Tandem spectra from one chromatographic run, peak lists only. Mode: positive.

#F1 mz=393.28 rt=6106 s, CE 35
mz,intensity
118.99,85
130.95,73
132.91,99
143.05,103
145.10,89
147.09,109
157.06,187
159.04,91
161.04,96
168.99,141
173.01,168
174.97,125
183.10,93
187.10,194
195.07,119
197.09,156
199.19,162
201.04,108
209.18,131
211.27,116
223.07,87
225.05,191
227.09,72
235.18,190
253.18,405
265.16,105
266.86,78
271.17,81
277.13,79
279.30,83
281.11,143
283.17,123
295.25,101
301.30,183
357.34,175
375.24,999

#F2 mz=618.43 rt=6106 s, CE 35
mz,intensity
192.93,73
220.76,126
225.08,188
275.73,89
286.20,104
296.98,108
308.15,72
309.61,237
310.88,142
325.00,144
335.44,62
336.35,94
337.09,74
352.25,653
371.13,63
379.21,69
389.26,78
391.39,221
419.26,122
445.57,78
472.44,123
481.41,67
513.39,72
525.27,140
526.39,380
538.32,941
549.59,69
563.98,78
569.50,181
572.79,85
581.65,63
582.62,117
583.48,93
586.66,66
599.60,285
600.44,999

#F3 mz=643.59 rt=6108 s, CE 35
mz,intensity
222.92,42
224.17,39
296.94,48
335.34,999
336.38,308
337.36,36
343.26,37
365.21,50
371.10,57
372.03,69
436.32,37
468.98,51
481.32,51
489.39,222
490.33,58
508.93,48
511.22,59
522.44,44
527.35,39
530.70,45
548.27,38
555.39,91
567.99,36
576.35,95
583.76,144
585.58,104
594.48,122
600.94,50
607.45,114
609.27,49
610.32,84
611.26,147
615.43,62
625.30,533
626.40,168
643.82,49

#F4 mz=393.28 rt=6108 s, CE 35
mz,intensity
132.87,76
145.02,121
146.99,89
156.98,286
159.02,143
171.04,87
173.04,130
175.11,94
183.11,101
187.08,138
193.06,105
195.04,80
197.10,105
199.07,113
201.07,79
209.15,235
211.16,189
223.16,95
225.01,123
227.15,76
235.09,198
239.14,147
253.12,322
265.06,84
267.23,72
271.14,116
275.21,74
277.15,79
279.20,96
282.56,71
283.32,151
295.32,98
301.03,136
319.26,124
357.26,203
375.23,999

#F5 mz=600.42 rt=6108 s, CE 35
mz,intensity
221.20,95
237.05,149
245.03,88
251.07,107
255.21,236
261.11,126
269.22,123
270.18,103
272.91,113
283.21,101
285.18,139
289.13,105
299.26,110
303.08,90
315.21,87
323.15,88
331.31,89
335.27,97
345.21,101
360.35,87
365.01,109
376.23,113
379.24,94
392.33,101
396.33,154
429.37,92
432.43,134
472.31,136
490.33,177
502.36,88
507.91,189
540.29,106
549.42,201
551.12,123
564.26,467
582.35,999

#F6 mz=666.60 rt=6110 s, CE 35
mz,intensity
221.43,46
276.82,42
285.42,42
295.17,43
344.96,60
358.28,43
401.53,61
415.25,43
446.79,50
460.16,42
501.06,102
503.06,56
510.53,53
516.99,62
573.22,55
575.67,41
577.78,62
581.20,123
588.80,93
591.49,44
592.35,59
599.61,208
602.90,149
606.01,176
610.51,51
612.16,91
617.31,157
620.11,52
623.03,68
630.74,70
633.29,53
634.66,326
635.57,42
638.67,81
648.24,999
649.15,632

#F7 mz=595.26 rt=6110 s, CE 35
mz,intensity
535.27,999
536.26,165
567.20,119

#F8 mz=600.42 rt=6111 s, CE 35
mz,intensity
196.90,103
203.12,97
208.98,100
211.16,88
223.01,135
225.07,111
226.91,75
233.11,97
243.30,89
247.21,65
250.95,90
255.12,111
261.27,76
265.19,86
269.18,78
281.25,68
283.34,83
287.30,66
312.17,70
345.29,72
360.24,66
362.30,74
364.26,86
367.20,101
391.16,71
396.27,73
414.78,81
443.38,77
472.63,95
508.37,97
524.29,69
526.55,71
549.38,105
564.38,312
582.32,999
583.13,106

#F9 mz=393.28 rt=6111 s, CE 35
mz,intensity
135.03,89
143.10,62
145.05,118
157.11,211
159.14,56
169.12,77
171.08,55
173.08,104
174.99,82
183.15,82
197.14,65
199.14,102
201.07,69
209.03,66
211.05,60
223.13,88
225.16,100
227.17,96
233.10,81
235.12,136
239.16,102
249.19,64
253.23,165
265.21,116
271.17,54
279.26,64
283.26,67
287.29,56
293.15,140
301.17,113
319.29,98
333.23,61
347.28,83
357.25,105
375.36,999
378.42,57

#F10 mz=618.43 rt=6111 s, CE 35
mz,intensity
201.11,91
209.20,85
218.87,75
221.10,262
233.44,174
235.14,72
288.01,67
288.87,69
297.22,75
310.00,141
310.84,138
325.38,82
329.52,88
336.29,215
337.30,106
345.30,90
352.23,307
365.44,122
386.26,66
389.49,100
391.27,104
394.45,127
472.22,128
526.24,82
538.39,539
542.04,112
551.50,126
560.69,138
565.32,65
566.98,66
569.18,169
572.49,106
582.47,222
584.40,69
599.28,156
600.41,999

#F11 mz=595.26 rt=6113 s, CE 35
mz,intensity
535.28,999
536.27,209
567.31,120
577.34,35

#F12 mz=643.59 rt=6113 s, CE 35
mz,intensity
270.99,115
308.21,72
309.22,67
310.01,61
335.29,406
336.46,735
337.42,257
347.24,156
353.08,128
367.11,71
371.25,182
388.16,84
405.54,99
410.75,82
423.37,68
428.37,87
435.31,79
447.05,205
509.24,159
516.51,87
529.66,63
544.98,78
559.77,81
567.54,89
569.23,176
571.61,109
577.41,129
595.49,77
598.26,89
601.43,112
608.91,66
611.37,153
612.41,110
613.36,78
626.38,999
627.42,227

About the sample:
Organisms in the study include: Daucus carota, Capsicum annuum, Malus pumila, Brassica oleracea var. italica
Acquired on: LTQ-FT (Thermo Fisher Scientific)
Sample: isolate: KDRI2022_SE62_KP013; tissue: shoot; organism: Spinacia oleracea
Study: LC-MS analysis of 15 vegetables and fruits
